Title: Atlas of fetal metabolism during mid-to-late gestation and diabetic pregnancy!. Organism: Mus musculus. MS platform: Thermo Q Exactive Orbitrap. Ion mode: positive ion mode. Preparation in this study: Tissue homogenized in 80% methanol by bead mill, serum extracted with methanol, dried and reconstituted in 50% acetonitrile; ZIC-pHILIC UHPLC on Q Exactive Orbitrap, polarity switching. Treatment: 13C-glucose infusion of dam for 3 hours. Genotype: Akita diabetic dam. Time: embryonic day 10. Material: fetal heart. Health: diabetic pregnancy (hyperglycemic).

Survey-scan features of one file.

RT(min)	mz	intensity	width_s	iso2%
3.57	227.1026	1.9e4	76	-
3.57	213.0522	1.8e4	26	-
3.57	99.0559	1.8e4	70	-
3.57	98.0236	1.6e4	36	-
3.57	122.0604	1.3e4	19	-
3.57	245.1184	1.2e4	16	-
3.63	453.1880	3.8e4	61	-
3.63	136.0435	3.4e4	42	-
3.63	461.2109	3.4e4	39	-
3.63	162.0665	3.2e4	58	-
3.63	221.1157	3.0e4	54	-
3.63	277.1994	2.1e4	172	-
3.63	136.0403	2.1e4	23	-
3.63	264.0820	2.0e4	39	-
3.63	246.0977	1.6e4	42	-
3.63	119.0355	1.5e4	23	-
3.63	346.0738	1.4e4	19	-
3.63	88.0222	1.3e4	29	-
3.68	137.0591	1.3e5	32	-
3.68	196.0642	1.3e5	32	-
3.68	323.1814	1.1e5	51	-
3.68	355.1725	8.4e4	26	-
3.68	167.0453	6.4e4	42	-
3.68	114.0554	6.3e4	39	-
3.68	180.0868	5.2e4	42	-
3.68	324.0917	4.5e4	45	-
3.68	127.0158	4.4e4	38	-
3.68	464.2068	3.7e4	61	-
3.68	434.0388	2.2e4	68	-
3.68	434.3348	1.8e4	83	-
3.68	268.0574	1.7e4	36	-
3.68	218.0460	1.7e4	16	-
3.68	265.1761	1.6e4	32	-
3.68	97.9919	1.6e4	19	-
3.68	224.0919	1.3e4	22	-
3.73	184.0971	7.0e4	61	-
3.73	220.1071	6.4e4	54	-
3.73	136.0454	5.5e4	38	-
3.73	347.1497	5.2e4	32	-
3.73	186.0763	3.1e4	83	-
3.73	178.0535	3.0e4	64	-
3.73	136.0514	2.7e4	20	-
3.73	220.1326	2.7e4	45	-
3.73	220.0969	2.4e4	51	-
3.73	203.1109	2.2e4	48	-
3.73	268.1528	2.2e4	42	-
3.73	136.0689	2.1e4	23	-
3.73	220.1410	2.0e4	45	-
3.73	140.0456	1.9e4	39	-
3.73	138.0221	1.5e4	16	-
3.73	240.0715	1.5e4	23	-
3.73	173.0924	1.5e4	83	-
3.79	115.0870	1.0e5	19	-
3.79	220.0817	6.7e4	64	-
3.79	303.1341	4.6e4	51	-
3.79	248.1700	3.6e4	139	-
3.79	334.1592	3.5e4	35	-
3.79	234.1703	2.1e4	51	-
3.79	390.2238	1.8e4	45	-
3.79	245.0955	1.7e4	29	-
3.79	164.0831	1.6e4	32	-
3.84	215.1393	2.0e5	29	-
3.84	210.1340	1.9e5	42	15
3.84	199.1570	1.4e5	26	-
3.84	328.1392	9.1e4	51	20
3.84	182.1026	6.7e4	55	-
3.84	220.1537	6.5e4	51	-
3.84	136.0788	6.3e4	32	-
3.84	179.0916	5.9e4	48	-
3.84	90.0557	5.6e4	48	-
3.84	168.0326	5.4e4	32	-
3.84	136.0576	3.3e4	32	-
3.84	115.0636	2.3e4	32	-
3.84	253.0934	2.3e4	29	-
3.84	175.1444	2.3e4	42	-
3.84	143.0705	1.9e4	74	-
3.84	135.0759	1.8e4	26	-
3.84	194.1026	1.7e4	48	-
3.84	331.1495	1.5e4	19	-
3.84	278.2116	1.4e4	39	-
3.84	154.0725	1.2e4	16	-
3.84	226.1802	1.1e4	35	-
3.90	144.0657	2.1e5	60	-
3.90	166.0729	1.7e5	22	-
3.90	144.9823	1.2e5	248	-
3.90	155.0453	1.0e5	39	-
3.90	200.2376	1.0e5	42	-
3.90	146.1178	6.1e4	42	-
3.90	383.2177	5.8e4	299	-
3.90	175.1080	5.0e4	32	-
3.90	220.0852	4.4e4	32	-
3.90	325.1541	4.4e4	29	-
3.90	140.0708	3.5e4	96	-
3.90	192.0868	3.3e4	45	-
3.90	148.1334	2.9e4	22	-
3.90	255.1445	2.5e4	51	-
3.90	258.1549	2.3e4	38	-
3.90	181.0531	1.9e4	28	-
3.90	498.1653	1.7e4	29	-
3.90	177.1124	1.7e4	42	-
3.90	196.0972	1.5e4	42	-
3.90	151.1120	1.4e4	19	-
3.90	280.1546	1.1e4	38	-
3.95	142.0865	1.3e5	48	-
3.95	166.0288	1.2e5	35	-
3.95	302.1387	1.1e5	57	-
3.95	385.1970	9.3e4	22	-
3.95	212.0631	8.2e4	35	-
3.95	146.9805	5.9e4	206	-
3.95	171.0766	5.3e4	45	-
3.95	192.0692	5.0e4	29	-
3.95	300.1208	4.9e4	51	-
3.95	211.1179	3.0e4	38	-
3.95	212.1089	2.7e4	92	-
3.95	114.0797	2.4e4	29	-
3.95	276.1266	2.2e4	57	-
3.95	408.1842	2.0e4	13	-
3.95	114.0345	2.0e4	26	-
3.95	254.1235	1.9e4	32	-
3.95	394.1888	1.6e4	39	-
4.01	237.0871	1.4e5	28	-
4.01	226.0824	1.3e5	35	-
4.01	229.1548	8.6e4	54	-
4.01	298.1148	7.6e4	48	-
4.01	141.0660	6.2e4	44	-
4.01	198.1339	5.3e4	35	-
4.01	152.0379	5.3e4	38	-
4.01	257.1494	4.8e4	158	-
4.01	288.0918	4.7e4	31	-
4.01	143.1181	4.1e4	31	-
4.01	210.1147	3.7e4	31	-
4.01	165.0761	3.0e4	57	-
4.01	336.1925	2.6e4	44	-
4.01	182.0564	2.6e4	51	-
4.01	293.0472	2.5e4	25	-
4.01	259.0692	2.1e4	19	-
4.01	126.0665	2.1e4	73	-
4.01	207.1131	1.7e4	19	-
4.01	269.1498	1.5e4	22	-
4.06	377.1742	2.6e5	28	-
4.06	166.1081	1.4e5	22	-
4.06	166.0791	1.3e5	28	-
4.06	300.1749	9.2e4	35	-
4.06	331.1652	7.6e4	22	-
4.06	188.0684	7.3e4	31	-
4.06	404.2182	6.6e4	28	-
4.06	166.0774	5.5e4	38	-
4.06	168.0906	5.2e4	31	-
4.06	276.1443	5.1e4	35	-
4.06	125.0713	4.9e4	324	-
4.06	131.0706	3.6e4	31	-
4.06	166.1014	3.3e4	25	-
4.06	166.0978	3.2e4	35	-
4.06	297.1644	3.2e4	28	-
4.06	364.1772	2.9e4	13	-
4.06	117.1027	2.7e4	92	-
4.06	472.1818	2.6e4	16	-
4.06	244.0638	2.4e4	22	-
4.06	150.0763	2.2e4	28	-
4.06	120.0951	2.1e4	19	-
4.06	107.0495	1.8e4	16	-
4.06	238.1076	1.6e4	48	-
4.06	246.1451	1.6e4	51	-
4.11	270.1548	1.3e5	38	-
4.11	205.0475	1.0e5	34	-
4.11	180.0328	1.0e5	34	-
4.11	216.1233	8.3e4	31	-
4.11	476.2299	7.6e4	19	-
4.11	149.0600	6.4e4	28	-
4.11	400.1613	6.1e4	34	-
4.11	210.0505	6.0e4	35	-
4.11	406.1337	5.8e4	19	-
4.11	103.0548	5.5e4	28	-
4.11	131.0495	4.1e4	28	-
4.11	263.1102	3.9e4	41	-
4.11	212.1793	3.9e4	41	-
4.11	212.1493	3.8e4	54	-
4.11	324.1290	3.5e4	41	-
4.11	118.0656	3.4e4	28	-
4.11	190.0864	3.3e4	25	-
4.11	414.2141	2.3e4	19	-
4.11	365.2071	2.3e4	89	-
4.11	184.0908	2.2e4	22	-
4.11	303.1423	2.1e4	48	-
4.11	282.1643	1.8e4	16	-
4.11	548.2968	1.6e4	13	-
4.11	184.0519	1.5e4	25	-
4.16	258.0812	1.7e5	28	-
4.16	303.1215	7.3e4	22	-
4.16	166.0572	5.7e4	25	-
4.16	137.0384	4.4e4	25	-
4.16	445.2229	4.0e4	16	-
4.16	167.0331	3.7e4	28	-
4.16	137.0752	3.4e4	13	-
4.16	327.1810	3.4e4	25	-
4.16	329.0845	3.1e4	41	-
4.16	139.0980	2.8e4	25	-
4.16	332.1363	2.3e4	16	-
4.16	208.0641	2.0e4	44	-
4.16	184.1097	1.8e4	25	-
4.16	125.0601	1.8e4	38	-
4.16	201.0872	1.5e4	41	-
4.16	198.1239	1.3e4	39	-
4.22	298.1670	2.8e5	22	-
4.22	446.2191	1.4e5	19	-
4.22	302.1599	1.0e5	25	-
4.22	212.0601	7.9e4	28	-
4.22	333.1326	7.7e4	25	-
4.22	212.1277	7.0e4	66	-
4.22	280.1441	6.4e4	22	-
4.22	384.2035	5.5e4	22	-
4.22	311.1509	4.9e4	28	-
4.22	257.0851	4.2e4	25	-
4.22	163.1071	3.4e4	28	-
4.22	71.0500	2.9e4	22	-
4.22	402.1406	2.8e4	22	-
4.22	266.1395	2.8e4	47	-
4.22	178.0864	2.3e4	41	-
4.22	263.0366	1.8e4	25	-
4.22	383.2062	1.7e4	22	-
4.27	281.1404	2.5e5	25	-
4.27	159.0630	2.1e5	25	-
4.27	114.0555	1.6e5	44	-
4.27	254.1406	1.5e5	19	-
4.27	252.1250	1.5e5	22	-
4.27	328.1773	1.3e5	25	-
4.27	101.0603	1.2e5	28	-
4.27	166.1428	1.1e5	28	-
4.27	149.0810	1.1e5	38	-
4.27	166.0643	9.1e4	15	-
4.27	129.1026	6.6e4	19	-
4.27	166.0503	5.2e4	31	-
4.27	297.1714	4.8e4	19	-
4.27	237.1142	4.7e4	19	-
4.27	251.1287	3.5e4	19	-
4.27	241.1283	3.4e4	38	-
4.27	253.1443	3.3e4	15	-
4.27	83.0499	3.2e4	22	-
4.27	212.1120	2.3e4	76	-
4.27	356.1546	2.2e4	25	-
4.27	211.1081	1.6e4	47	-
4.27	173.0560	1.6e4	16	-
4.27	167.0374	1.5e4	31	-
4.32	262.1650	2.9e5	41	-
4.32	302.1251	2.4e5	19	-
4.32	180.0691	1.8e5	25	-
4.32	227.1391	7.3e4	47	-
4.32	212.0868	5.0e4	19	-
4.32	255.2180	4.5e4	25	-
4.32	330.0599	3.4e4	38	-
4.32	183.0420	3.4e4	31	-
4.32	166.1171	3.2e4	19	-
4.32	255.1350	3.2e4	22	-
4.32	201.0736	2.4e4	54	-
4.32	367.1028	2.2e4	31	-
4.32	81.0177	1.7e4	137	-
4.32	144.0819	1.5e4	35	-
4.37	112.0510	1.8e5	25	-
4.37	412.2348	1.3e5	22	-
4.37	132.0955	1.1e5	44	-
4.37	212.0127	5.9e4	25	-
4.37	365.0961	4.2e4	44	-
4.37	239.1027	3.8e4	44	-
4.37	440.0635	3.5e4	22	-
4.37	350.1446	3.4e4	41	-
4.37	411.2386	3.0e4	22	-
4.37	103.0508	2.4e4	22	-
4.37	438.1969	1.9e4	16	-
4.42	268.1756	2.3e5	19	-
4.42	164.0378	1.1e5	34	-
4.42	120.1023	1.0e5	19	-
4.42	132.1136	6.3e4	16	-
4.42	212.1048	6.0e4	79	-
4.42	85.0283	4.8e4	13	-
4.42	442.2454	4.3e4	19	-
4.42	110.0354	3.3e4	28	-
4.42	368.2086	2.9e4	13	-
4.42	366.1929	2.5e4	13	-
4.42	307.1513	2.3e4	28	-
4.42	297.1447	1.9e4	25	-
4.42	171.1380	1.6e4	19	-
4.42	182.0484	1.5e4	28	-
4.42	444.2700	1.2e4	22	-
4.47	132.1433	1.7e5	28	-
4.47	200.1762	1.2e5	22	-
4.47	76.0765	1.1e5	35	-
4.47	117.1391	9.1e4	19	-
4.47	372.1491	5.0e4	28	-
4.47	263.1684	3.5e4	47	-
4.47	175.0019	3.1e4	34	-
4.47	256.0968	2.8e4	28	-
4.53	197.1135	2.6e5	19	-
4.53	204.0927	2.1e5	10	-
4.53	132.0864	1.9e5	16	-
4.53	573.1743	1.5e5	44	-
4.53	192.0657	1.1e5	32	-
4.53	159.0280	1.0e5	31	-
4.53	382.2005	4.7e4	153	-
4.53	132.0937	4.2e4	47	-
4.53	169.0610	3.4e4	41	-
4.53	595.1552	2.5e4	38	-
4.53	74.0972	1.5e4	48	-
4.53	274.1760	1.4e4	13	-
4.53	256.1756	1.3e4	28	-
4.58	119.0899	2.9e5	10	-
4.58	204.1331	2.8e5	35	-
4.58	132.1198	2.3e5	13	-
4.58	204.1312	2.0e5	19	-
4.58	204.1998	1.5e5	25	-
4.58	132.1063	1.4e5	25	-
4.58	231.0742	1.3e5	35	-
4.58	240.1093	9.6e4	44	-
4.58	132.0817	9.3e4	35	-
4.58	204.1645	9.1e4	35	-
4.58	127.1233	7.7e4	19	-
4.58	420.1801	6.5e4	32	-
4.58	132.1118	6.4e4	28	-
4.58	221.0922	5.9e4	38	-
4.58	136.0759	4.3e4	32	-
4.58	217.0685	4.1e4	28	-
4.58	122.0694	3.7e4	19	-
4.58	176.0661	3.4e4	32	-
4.58	138.0762	3.2e4	35	-
4.58	244.1181	3.0e4	136	-
4.58	206.0671	2.8e4	146	-
4.58	201.1236	2.5e4	60	-
4.58	247.0480	2.2e4	16	-
4.58	137.0272	1.9e4	22	-
4.63	168.0769	2.9e5	35	-
4.63	204.1529	2.6e5	13	7
4.63	132.0968	1.9e5	35	-
4.63	205.1212	1.1e5	35	-
4.63	204.1103	1.1e5	35	-
4.63	204.0841	1.1e5	28	-
4.63	85.0283	1.0e5	13	-
4.63	384.0681	8.6e4	44	-
4.63	204.1031	8.5e4	32	-
4.63	186.1604	7.6e4	19	-
4.63	204.1389	6.6e4	32	-
4.63	132.0915	6.4e4	35	-
4.63	132.1103	4.8e4	41	-
4.63	102.0667	4.4e4	25	-
4.63	231.1082	3.6e4	35	-
4.63	318.1315	3.1e4	35	-
4.63	345.1306	2.9e4	16	-
4.63	299.1350	2.1e4	19	-
4.63	144.1207	2.0e4	22	-
4.63	366.0994	1.9e4	34	-
4.63	180.1597	1.7e4	63	-
4.63	406.0501	1.5e4	16	-
4.63	302.2073	1.4e4	28	-
4.68	118.0997	2.7e5	16	-
4.68	132.1179	2.2e5	25	-
4.68	132.0612	2.1e5	29	-
4.68	132.1073	1.8e5	38	-
4.68	133.0994	9.6e4	44	-
4.68	145.0497	5.6e4	38	-
4.68	342.3116	4.7e4	32	-
4.68	168.0406	4.7e4	38	-
4.68	376.2328	2.8e4	22	-
4.68	201.1963	2.3e4	19	-
4.68	121.0573	1.7e4	13	-
4.68	199.1697	1.3e4	13	-
4.74	343.1898	2.8e5	48	-
4.74	204.1154	2.8e5	28	-
4.74	118.1216	2.0e5	45	-
4.74	370.2338	1.5e5	41	-
4.74	259.1037	1.4e5	32	-
4.74	204.1419	9.8e4	25	-
4.74	241.0795	8.0e4	35	-
4.74	118.0504	7.2e4	28	-
4.74	204.1075	6.2e4	28	-
4.74	514.3126	4.8e4	28	-
4.74	226.1188	4.6e4	60	-
4.74	289.1182	3.9e4	48	-
4.74	111.0445	3.2e4	32	-
4.74	288.1230	2.9e4	35	-
4.74	277.1759	2.6e4	28	-
4.74	152.0708	2.2e4	72	-
4.74	267.1340	2.1e4	25	-
4.74	263.1966	1.9e4	19	-
4.74	262.1110	1.9e4	22	-
4.74	342.1700	1.7e4	35	-
4.79	118.0519	2.5e5	19	-
4.79	132.0849	2.5e5	28	-
4.79	146.0813	2.3e5	35	-
4.79	118.0689	2.3e5	35	-
4.79	132.1418	1.9e5	44	-
4.79	204.2017	1.8e5	35	-
4.79	118.0779	1.4e5	16	-
4.79	190.0825	1.1e5	25	-
4.79	204.0433	9.4e4	44	-
4.79	312.1112	9.2e4	41	-
4.79	198.0875	6.7e4	32	-
4.79	133.1337	5.9e4	22	-
4.79	350.1921	5.6e4	32	-
4.79	107.9673	4.5e4	29	-
4.79	319.0547	4.2e4	32	-
4.79	322.1609	2.3e4	25	-
4.79	174.0551	1.4e4	19	-
